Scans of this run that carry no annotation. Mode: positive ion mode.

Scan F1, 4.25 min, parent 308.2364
add_peak(122.065, 58) | add_peak(123.073, 32) | add_peak(136.082, 68) | add_peak(137.088, 16) | add_peak(178.130, 19) | add_peak(179.139, 106) | add_peak(180.144, 20) | add_peak(192.147, 48) |
add_peak(206.163, 20) | add_peak(262.229, 128) | add_peak(263.231, 28) | add_peak(290.225, 724) | add_peak(291.228, 126) | add_peak(308.236, 999)

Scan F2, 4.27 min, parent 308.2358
add_peak(95.090, 20) | add_peak(107.090, 27) | add_peak(122.065, 39) | add_peak(123.072, 43) | add_peak(135.122, 20) | add_peak(136.081, 68) | add_peak(137.086, 38) | add_peak(147.124, 24) |
add_peak(149.101, 47) | add_peak(178.131, 17) | add_peak(179.140, 118) | add_peak(189.136, 21) | add_peak(192.145, 49) | add_peak(262.228, 99) | add_peak(263.234, 27) | add_peak(290.225, 689) |
add_peak(291.229, 133) | add_peak(308.236, 999)

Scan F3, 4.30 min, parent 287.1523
add_peak(196.119, 89) | add_peak(197.117, 206) | add_peak(198.124, 116) | add_peak(211.096, 195) | add_peak(211.130, 116) | add_peak(212.141, 123) | add_peak(213.146, 145) | add_peak(224.116, 118) |
add_peak(225.112, 999) | add_peak(226.119, 354) | add_peak(238.122, 219) | add_peak(239.127, 174) | add_peak(240.136, 160) | add_peak(241.144, 382) | add_peak(242.149, 87) | add_peak(251.130, 312) |
add_peak(269.141, 616) | add_peak(270.143, 95)

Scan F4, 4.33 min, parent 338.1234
add_peak(85.033, 519) | add_peak(91.058, 208) | add_peak(95.090, 107) | add_peak(105.039, 124) | add_peak(106.070, 329) | add_peak(114.041, 301) | add_peak(119.092, 130) | add_peak(128.056, 107) |
add_peak(130.072, 101) | add_peak(131.092, 102) | add_peak(144.107, 132) | add_peak(147.123, 151) | add_peak(151.083, 122) | add_peak(160.049, 407) | add_peak(175.123, 116) | add_peak(335.198, 525) |
add_peak(336.201, 999) | add_peak(338.126, 543)

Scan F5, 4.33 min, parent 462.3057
add_peak(119.091, 50) | add_peak(143.092, 54) | add_peak(149.103, 62) | add_peak(157.107, 51) | add_peak(159.124, 51) | add_peak(173.104, 61) | add_peak(183.124, 55) | add_peak(199.158, 64) |
add_peak(209.142, 999) | add_peak(210.145, 185) | add_peak(227.153, 130) | add_peak(315.222, 66) | add_peak(333.237, 312) | add_peak(334.239, 101) | add_peak(351.245, 178) | add_peak(352.250, 64) |
add_peak(408.266, 66) | add_peak(426.284, 111)

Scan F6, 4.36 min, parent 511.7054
add_peak(106.070, 316) | add_peak(114.042, 228) | add_peak(126.027, 245) | add_peak(160.050, 999) | add_peak(174.065, 183) | add_peak(201.075, 164) | add_peak(208.073, 216) | add_peak(227.154, 245) |
add_peak(253.172, 148) | add_peak(259.082, 192) | add_peak(317.242, 195) | add_peak(324.152, 224) | add_peak(333.104, 287) | add_peak(335.251, 736) | add_peak(353.265, 162) | add_peak(355.279, 252) |
add_peak(460.271, 383) | add_peak(478.285, 360)

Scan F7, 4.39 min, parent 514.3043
add_peak(106.069, 490) | add_peak(107.090, 159) | add_peak(114.042, 256) | add_peak(126.027, 174) | add_peak(160.049, 999) | add_peak(173.077, 151) | add_peak(174.063, 310) | add_peak(201.073, 267) |
add_peak(259.082, 174) | add_peak(324.150, 212) | add_peak(333.104, 341) | add_peak(335.251, 313) | add_peak(337.266, 231) | add_peak(347.138, 248) | add_peak(355.279, 623) | add_peak(356.283, 165) |
add_peak(460.268, 180) | add_peak(478.278, 185)

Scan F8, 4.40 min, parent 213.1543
add_peak(77.043, 102) | add_peak(91.059, 25) | add_peak(93.072, 33) | add_peak(95.054, 178) | add_peak(99.050, 34) | add_peak(105.038, 999) | add_peak(105.074, 39) | add_peak(106.041, 122) |
add_peak(107.089, 62) | add_peak(131.089, 38) | add_peak(133.108, 54) | add_peak(135.121, 65) | add_peak(149.065, 590) | add_peak(150.068, 28) | add_peak(198.059, 35)

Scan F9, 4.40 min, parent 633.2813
add_peak(180.109, 28) | add_peak(226.095, 51) | add_peak(240.104, 32) | add_peak(241.109, 49) | add_peak(243.120, 43) | add_peak(269.107, 28) | add_peak(269.138, 124) | add_peak(270.125, 229) |
add_peak(271.119, 346) | add_peak(272.121, 34) | add_peak(289.132, 63) | add_peak(337.118, 53) | add_peak(345.159, 999) | add_peak(346.160, 260) | add_peak(347.137, 167) | add_peak(348.142, 36) |
add_peak(505.200, 39) | add_peak(633.284, 29)

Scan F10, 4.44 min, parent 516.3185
add_peak(126.026, 344) | add_peak(159.123, 85) | add_peak(185.139, 68) | add_peak(199.156, 140) | add_peak(208.071, 226) | add_peak(209.140, 140) | add_peak(211.156, 73) | add_peak(213.172, 128) |
add_peak(227.151, 246) | add_peak(227.188, 109) | add_peak(241.204, 68) | add_peak(319.254, 258) | add_peak(320.256, 68) | add_peak(337.265, 651) | add_peak(338.269, 191) | add_peak(462.285, 999) |
add_peak(463.288, 315) | add_peak(464.287, 71)

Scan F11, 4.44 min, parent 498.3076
add_peak(126.026, 78) | add_peak(133.107, 23) | add_peak(147.123, 25) | add_peak(157.106, 23) | add_peak(159.123, 25) | add_peak(208.072, 46) | add_peak(209.140, 37) | add_peak(213.172, 34) |
add_peak(227.150, 49) | add_peak(227.188, 29) | add_peak(261.119, 999) | add_peak(262.123, 133) | add_peak(319.253, 39) | add_peak(337.265, 93) | add_peak(338.269, 33) | add_peak(462.285, 146) |
add_peak(463.287, 59) | add_peak(479.298, 30)

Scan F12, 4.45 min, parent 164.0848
add_peak(77.042, 152) | add_peak(95.053, 244) | add_peak(96.057, 22) | add_peak(105.039, 999) | add_peak(106.043, 63)

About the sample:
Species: Homo sapiens
Mass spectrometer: maXis
Preparation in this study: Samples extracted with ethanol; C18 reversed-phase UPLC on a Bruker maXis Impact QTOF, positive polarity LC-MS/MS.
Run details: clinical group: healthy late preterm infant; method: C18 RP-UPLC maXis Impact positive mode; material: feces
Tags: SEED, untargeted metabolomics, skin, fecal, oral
